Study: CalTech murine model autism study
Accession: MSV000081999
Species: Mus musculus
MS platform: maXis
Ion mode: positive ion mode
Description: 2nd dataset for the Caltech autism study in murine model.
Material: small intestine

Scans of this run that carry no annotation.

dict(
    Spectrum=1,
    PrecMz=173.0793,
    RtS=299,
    ions=[(132.004, 364), (136.935, 93), (148.979, 105), (149.992, 93), (150.015, 1000), (151.940, 142), (158.998, 93), (169.008, 89), (171.060, 113), (173.080, 474)]
)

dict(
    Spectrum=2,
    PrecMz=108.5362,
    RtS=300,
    ions=[(95.965, 667), (96.116, 353), (105.031, 1000)]
)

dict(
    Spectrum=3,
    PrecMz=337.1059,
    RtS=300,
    ions=[(171.961, 91), (263.080, 91), (310.948, 94), (315.071, 100), (318.288, 94), (322.229, 88), (325.044, 149), (326.179, 109), (331.222, 82), (337.102, 1000)]
)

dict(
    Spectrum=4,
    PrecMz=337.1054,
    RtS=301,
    ions=[(142.977, 112), (190.849, 108), (211.006, 116), (239.127, 112), (252.127, 112), (272.869, 121), (276.973, 155), (280.974, 134), (313.214, 134), (337.109, 1000)]
)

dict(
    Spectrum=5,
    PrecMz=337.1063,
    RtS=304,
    ions=[(162.134, 85), (224.004, 109), (261.026, 82), (263.001, 92), (286.029, 92), (287.979, 82), (293.070, 106), (302.124, 82), (327.914, 113), (337.104, 1000)]
)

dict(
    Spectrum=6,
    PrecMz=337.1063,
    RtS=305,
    ions=[(186.027, 121), (221.975, 108), (250.990, 141), (253.999, 135), (257.011, 135), (278.037, 111), (278.951, 128), (305.000, 115), (305.175, 111), (337.106, 1000)]
)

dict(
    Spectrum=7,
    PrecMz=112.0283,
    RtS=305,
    ions=[(88.005, 131), (90.948, 92), (93.024, 363), (97.030, 108), (99.021, 72), (106.017, 88), (106.034, 163), (109.131, 52), (112.028, 1000)]
)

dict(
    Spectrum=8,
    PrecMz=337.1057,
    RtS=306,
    ions=[(152.003, 119), (165.056, 119), (176.208, 130), (221.039, 108), (261.997, 126), (275.190, 97), (281.689, 183), (284.901, 101), (319.245, 101), (337.105, 1000)]
)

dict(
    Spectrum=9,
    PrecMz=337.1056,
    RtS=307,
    ions=[(138.990, 88), (149.897, 117), (169.988, 101), (194.010, 95), (198.977, 114), (240.010, 85), (242.970, 82), (254.936, 88), (315.163, 88), (337.103, 1000)]
)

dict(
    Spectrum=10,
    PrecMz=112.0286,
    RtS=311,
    ions=[(79.017, 261), (84.016, 191), (90.022, 322), (93.021, 652), (97.012, 226), (97.029, 183), (100.014, 409), (107.013, 235), (110.019, 209), (112.027, 1000)]
)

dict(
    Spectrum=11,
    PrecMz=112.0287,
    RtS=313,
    ions=[(79.017, 162), (93.018, 444), (97.025, 213), (98.004, 125), (99.015, 167), (101.010, 282), (109.033, 190), (112.029, 1000)]
)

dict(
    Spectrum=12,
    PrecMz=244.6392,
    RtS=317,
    ions=[(95.086, 54), (170.075, 82), (177.089, 59), (199.102, 60), (206.083, 81), (206.116, 56), (215.119, 132), (224.126, 565), (233.131, 579), (242.136, 1000)]
)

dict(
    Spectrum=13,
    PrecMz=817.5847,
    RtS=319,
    ions=[(129.104, 118), (227.146, 91), (355.262, 1000), (356.271, 176), (373.272, 538), (374.280, 131), (375.265, 109), (533.145, 102), (787.263, 109), (817.582, 411)]
)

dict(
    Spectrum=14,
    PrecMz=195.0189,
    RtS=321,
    ions=[(112.025, 500), (116.989, 629), (135.043, 694), (165.008, 581), (166.017, 1000), (167.029, 549), (170.971, 678), (177.983, 500), (190.990, 516), (192.013, 871)]
)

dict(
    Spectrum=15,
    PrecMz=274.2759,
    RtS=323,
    ions=[(88.077, 115), (102.972, 90), (173.039, 147), (221.275, 104), (233.971, 97), (235.089, 104), (236.995, 82), (244.972, 90), (265.951, 100), (274.277, 1000)]
)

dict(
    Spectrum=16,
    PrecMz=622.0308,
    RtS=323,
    ions=[(165.939, 51), (243.938, 70), (269.940, 43), (288.929, 69), (335.901, 49), (455.984, 65), (472.944, 54), (540.004, 87), (556.847, 56), (622.026, 1000)]
)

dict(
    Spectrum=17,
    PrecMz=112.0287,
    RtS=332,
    ions=[(91.003, 305), (93.023, 495), (97.011, 505), (99.023, 389), (100.012, 400), (106.012, 295), (107.013, 316), (109.020, 347), (109.041, 337), (112.029, 1000)]
)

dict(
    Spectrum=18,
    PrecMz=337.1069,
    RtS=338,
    ions=[(80.948, 84), (151.101, 88), (192.923, 98), (230.007, 84), (271.934, 84), (279.004, 105), (285.072, 105), (312.050, 140), (331.201, 130), (337.108, 1000)]
)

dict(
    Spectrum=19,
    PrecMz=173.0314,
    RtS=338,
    ions=[(98.061, 115), (115.034, 137), (131.999, 214), (148.022, 81), (149.015, 299), (150.016, 1000), (150.949, 90), (152.026, 128), (157.995, 111), (167.029, 94)]
)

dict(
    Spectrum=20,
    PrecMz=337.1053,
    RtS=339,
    ions=[(99.077, 125), (149.099, 141), (239.048, 129), (248.994, 133), (251.013, 117), (270.937, 109), (297.931, 117), (326.919, 125), (335.223, 375), (337.106, 1000)]
)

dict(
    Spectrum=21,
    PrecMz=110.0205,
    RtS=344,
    ions=[(86.025, 348), (87.007, 1000), (87.119, 391), (89.894, 493), (96.009, 551), (97.010, 333), (99.012, 319), (104.991, 507), (105.016, 898)]
)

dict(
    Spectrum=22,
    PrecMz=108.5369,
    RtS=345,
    ions=[(78.003, 97), (86.010, 81), (89.507, 106), (96.008, 374), (97.516, 90), (98.512, 1000), (106.521, 116)]
)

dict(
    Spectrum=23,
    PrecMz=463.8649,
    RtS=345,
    ions=[(119.089, 119), (348.773, 101), (409.832, 1000), (410.328, 223), (418.837, 910), (419.337, 366), (427.845, 482), (428.347, 232), (428.856, 90), (436.856, 123)]
)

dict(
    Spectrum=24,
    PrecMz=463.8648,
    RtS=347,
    ions=[(337.104, 182), (409.830, 790), (410.336, 1000), (410.842, 190), (418.837, 413), (419.339, 580), (427.841, 524), (428.343, 369), (436.850, 333), (462.301, 226)]
)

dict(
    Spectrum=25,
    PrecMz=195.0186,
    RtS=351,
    ions=[(102.967, 350), (135.047, 1000), (148.899, 312), (166.977, 438), (168.044, 400), (184.058, 413), (190.992, 188)]
)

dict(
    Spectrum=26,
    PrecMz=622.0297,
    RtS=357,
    ions=[(210.925, 57), (245.939, 49), (274.931, 82), (329.971, 46), (351.953, 80), (455.983, 55), (477.986, 50), (540.009, 136), (540.998, 50), (622.029, 1000)]
)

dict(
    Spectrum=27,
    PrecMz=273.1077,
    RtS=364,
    ions=[(119.083, 402), (126.024, 236), (139.035, 342), (141.039, 240), (149.013, 285), (169.055, 276), (206.073, 585), (221.039, 321), (245.092, 301), (273.108, 1000)]
)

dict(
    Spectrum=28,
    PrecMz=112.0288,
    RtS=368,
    ions=[(84.013, 906), (88.010, 1000), (93.023, 660), (97.010, 509), (98.010, 623), (100.015, 547), (100.031, 660), (107.011, 887)]
)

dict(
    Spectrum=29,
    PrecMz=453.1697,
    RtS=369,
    ions=[(154.942, 178), (206.944, 120), (307.976, 131), (322.999, 189), (359.161, 116), (366.931, 154), (368.959, 120), (432.040, 135), (451.322, 131), (453.172, 1000)]
)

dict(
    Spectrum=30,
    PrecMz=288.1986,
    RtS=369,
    ions=[(157.014, 122), (183.139, 122), (184.219, 119), (200.150, 266), (225.171, 234), (240.969, 112), (242.197, 112), (264.989, 115), (268.266, 122), (288.196, 1000)]
)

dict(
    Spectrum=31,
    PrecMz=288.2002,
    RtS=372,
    ions=[(76.021, 135), (119.015, 170), (121.098, 117), (166.980, 135), (184.205, 197), (262.008, 126), (264.952, 126), (267.050, 139), (271.177, 193), (288.197, 1000)]
)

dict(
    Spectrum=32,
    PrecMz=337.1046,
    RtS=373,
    ions=[(183.000, 107), (221.003, 107), (251.028, 135), (293.024, 97), (295.212, 100), (298.194, 94), (300.080, 107), (319.699, 100), (335.220, 429), (337.105, 1000)]
)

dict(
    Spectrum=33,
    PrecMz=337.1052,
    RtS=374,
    ions=[(149.011, 521), (214.055, 750), (227.982, 667), (259.000, 542), (263.010, 667), (271.994, 604), (294.955, 688), (306.973, 917), (320.246, 625), (335.224, 1000)]
)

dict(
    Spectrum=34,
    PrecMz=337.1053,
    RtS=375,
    ions=[(89.062, 117), (166.972, 144), (186.984, 126), (203.138, 112), (222.021, 152), (278.893, 166), (280.933, 126), (325.066, 121), (331.213, 108), (337.105, 1000)]
)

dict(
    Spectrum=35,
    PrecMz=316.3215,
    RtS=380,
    ions=[(106.084, 105), (149.061, 144), (184.775, 51), (185.133, 45), (199.090, 57), (224.936, 60), (249.976, 51), (257.143, 46), (293.053, 42), (316.319, 1000)]
)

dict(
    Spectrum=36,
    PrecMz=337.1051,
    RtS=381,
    ions=[(133.066, 167), (133.104, 109), (196.943, 103), (247.118, 122), (292.910, 119), (297.985, 115), (319.135, 99), (319.183, 122), (335.220, 609), (337.106, 1000)]
)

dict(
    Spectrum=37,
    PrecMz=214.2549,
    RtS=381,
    ions=[(84.963, 156), (131.918, 124), (143.991, 127), (149.135, 64), (149.943, 141), (152.001, 78), (164.001, 64), (180.019, 138), (195.144, 67), (214.254, 1000)]
)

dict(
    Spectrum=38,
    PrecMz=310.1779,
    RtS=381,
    ions=[(90.056, 641), (170.950, 666), (191.028, 615), (222.968, 590), (227.121, 615), (227.832, 923), (239.938, 590), (254.953, 743), (257.003, 1000), (276.938, 564)]
)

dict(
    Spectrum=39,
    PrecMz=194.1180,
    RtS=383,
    ions=[(135.042, 203), (148.998, 97), (149.014, 106), (152.933, 116), (168.971, 130), (170.976, 106), (178.025, 174), (183.006, 101), (184.984, 82), (194.117, 1000)]
)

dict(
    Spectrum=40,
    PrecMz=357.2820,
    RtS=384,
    ions=[(133.100, 63), (135.118, 106), (173.132, 60), (175.149, 57), (224.884, 60), (243.211, 65), (261.190, 75), (339.271, 107), (355.292, 62), (357.282, 1000)]
)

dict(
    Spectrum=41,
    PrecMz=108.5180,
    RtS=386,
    ions=[(77.996, 733), (95.014, 933), (96.009, 1000), (98.014, 733)]
)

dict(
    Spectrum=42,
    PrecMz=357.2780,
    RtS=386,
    ions=[(95.086, 131), (135.123, 177), (161.134, 170), (164.155, 113), (173.132, 141), (251.008, 117), (299.982, 141), (310.068, 117), (339.236, 138), (357.277, 1000)]
)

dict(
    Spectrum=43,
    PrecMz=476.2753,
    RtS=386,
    ions=[(235.915, 152), (239.746, 280), (276.982, 152), (333.103, 213), (335.260, 583), (360.891, 175), (418.840, 152), (436.482, 213), (458.272, 474), (476.276, 1000)]
)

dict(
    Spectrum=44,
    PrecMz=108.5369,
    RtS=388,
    ions=[(95.538, 83), (97.513, 300), (98.513, 1000), (104.530, 112), (104.578, 51), (105.028, 159), (106.522, 141)]
)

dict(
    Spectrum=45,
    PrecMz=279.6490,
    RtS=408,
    ions=[(86.099, 385), (136.930, 417), (184.077, 656), (215.988, 385), (240.098, 479), (241.098, 531), (242.104, 333), (246.992, 854), (259.120, 375), (271.143, 1000)]
)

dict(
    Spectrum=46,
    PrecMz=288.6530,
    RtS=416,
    ions=[(104.107, 774), (107.083, 480), (125.002, 618), (196.932, 912), (231.972, 461), (240.076, 500), (240.101, 1000), (253.087, 461), (256.000, 520), (270.971, 579)]
)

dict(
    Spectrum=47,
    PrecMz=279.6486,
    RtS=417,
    ions=[(83.084, 192), (104.108, 416), (124.999, 158), (130.999, 178), (154.941, 203), (158.042, 173), (180.957, 117), (184.074, 1000), (198.969, 162), (240.101, 263)]
)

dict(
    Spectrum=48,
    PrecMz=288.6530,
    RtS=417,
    ions=[(104.108, 229), (184.075, 1000), (188.916, 166), (214.939, 215), (220.832, 211), (228.975, 193), (237.997, 179), (240.100, 323), (256.010, 336), (287.109, 206)]
)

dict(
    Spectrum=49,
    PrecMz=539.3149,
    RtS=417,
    ions=[(86.100, 84), (104.108, 893), (146.984, 185), (184.074, 1000), (258.114, 88), (337.205, 83), (337.276, 129), (483.248, 989), (484.255, 159), (539.312, 744)]
)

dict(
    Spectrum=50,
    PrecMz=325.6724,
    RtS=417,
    ions=[(149.018, 438), (172.952, 288), (184.076, 791), (191.080, 248), (198.968, 327), (244.020, 235), (279.891, 235), (280.148, 1000), (289.162, 386), (314.073, 248)]
)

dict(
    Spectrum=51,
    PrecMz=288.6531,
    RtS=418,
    ions=[(79.056, 237), (104.105, 367), (124.999, 302), (149.014, 374), (154.943, 266), (184.074, 1000), (198.966, 237), (240.103, 367), (255.978, 302), (287.138, 252)]
)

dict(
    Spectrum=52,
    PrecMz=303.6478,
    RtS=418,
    ions=[(91.055, 227), (131.011, 286), (143.040, 221), (180.960, 299), (184.072, 1000), (210.139, 221), (228.978, 227), (240.097, 312), (265.104, 260), (295.140, 266)]
)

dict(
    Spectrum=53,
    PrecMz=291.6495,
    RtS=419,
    ions=[(95.087, 269), (104.109, 463), (136.932, 225), (184.074, 1000), (228.980, 557), (240.098, 275), (253.274, 231), (255.101, 325), (283.165, 319), (285.139, 181)]
)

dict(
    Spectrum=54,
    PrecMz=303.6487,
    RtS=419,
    ions=[(104.108, 1000), (136.934, 525), (154.947, 491), (167.046, 559), (189.045, 542), (210.978, 610), (216.981, 627), (262.127, 576), (273.982, 559), (295.139, 576)]
)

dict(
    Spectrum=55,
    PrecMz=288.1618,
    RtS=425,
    ions=[(95.078, 226), (131.076, 241), (145.019, 241), (169.978, 219), (180.957, 270), (184.075, 1000), (240.100, 781), (258.798, 219), (271.731, 277), (277.153, 460)]
)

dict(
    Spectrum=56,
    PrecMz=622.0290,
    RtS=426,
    ions=[(104.105, 113), (283.010, 60), (331.951, 65), (349.953, 59), (415.972, 68), (455.989, 73), (540.007, 65), (581.981, 58), (613.182, 56), (622.030, 1000)]
)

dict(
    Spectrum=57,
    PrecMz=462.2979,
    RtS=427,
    ions=[(81.058, 39), (155.013, 39), (178.152, 39), (198.056, 41), (290.286, 123), (291.283, 42), (308.261, 53), (308.292, 39), (426.522, 38), (462.296, 1000)]
)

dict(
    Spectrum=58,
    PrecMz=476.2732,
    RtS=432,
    ions=[(124.995, 308), (130.998, 336), (187.131, 356), (313.278, 798), (329.107, 327), (339.295, 567), (353.064, 452), (356.965, 327), (409.317, 346), (433.233, 1000)]
)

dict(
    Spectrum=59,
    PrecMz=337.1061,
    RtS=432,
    ions=[(137.123, 131), (196.993, 163), (227.022, 131), (228.991, 140), (251.907, 145), (259.126, 145), (295.985, 158), (305.145, 131), (306.862, 154), (337.105, 1000)]
)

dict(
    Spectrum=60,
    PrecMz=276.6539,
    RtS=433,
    ions=[(81.068, 1000), (95.086, 833), (109.102, 500), (123.122, 621), (137.132, 621), (184.071, 500), (210.976, 545), (215.059, 515), (223.171, 697), (261.226, 682)]
)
